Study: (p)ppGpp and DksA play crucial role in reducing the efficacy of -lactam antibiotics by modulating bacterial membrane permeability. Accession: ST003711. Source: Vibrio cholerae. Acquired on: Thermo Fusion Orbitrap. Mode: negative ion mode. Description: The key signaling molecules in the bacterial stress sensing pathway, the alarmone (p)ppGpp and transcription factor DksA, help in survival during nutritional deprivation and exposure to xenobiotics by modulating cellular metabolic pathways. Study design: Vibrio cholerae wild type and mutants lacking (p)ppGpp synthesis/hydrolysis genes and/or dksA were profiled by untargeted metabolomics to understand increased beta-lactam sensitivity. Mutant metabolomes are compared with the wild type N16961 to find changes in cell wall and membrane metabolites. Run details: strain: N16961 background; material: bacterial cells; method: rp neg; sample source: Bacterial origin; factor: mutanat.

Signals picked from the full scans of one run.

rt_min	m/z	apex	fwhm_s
8.82	327.005	2.1e4	37
8.82	353.025	1.8e4	55
8.82	298.996	1.3e4	62
8.82	114.990	1.3e4	55
8.82	214.994	9.8e3	55
8.82	200.998	9.7e3	69
8.82	298.888	9.7e3	83
8.85	327.921	2.2e4	188
8.85	380.999	2.0e4	50
8.85	91.014	1.5e4	25
8.85	296.890	1.4e4	66
8.85	269.022	1.3e4	37
8.85	224.979	1.2e4	9
8.85	352.912	1.2e4	80
8.85	257.919	1.1e4	50
8.85	216.937	1.0e4	91
8.85	289.028	9.9e3	32
8.85	483.029	7.9e3	21
8.85	404.000	7.6e3	23
8.88	223.097	2.7e4	11
8.88	324.993	2.4e4	52
8.88	255.006	1.9e4	55
8.88	243.006	1.4e4	50
8.88	101.934	1.1e4	44
8.91	446.906	3.3e4	155
8.91	347.014	1.9e4	62
8.91	463.022	1.9e4	85
8.91	317.023	1.8e4	62
8.91	403.021	1.7e4	62
8.91	94.995	1.7e4	68
8.91	397.031	1.5e4	46
8.91	235.000	1.4e4	76
8.91	429.037	1.3e4	36
8.91	280.986	1.3e4	36
8.91	504.865	1.2e4	76
8.91	445.032	1.1e4	53
8.91	650.869	1.1e4	64
8.91	251.011	1.0e4	48
8.91	462.879	9.1e3	170
8.94	362.941	3.5e4	121
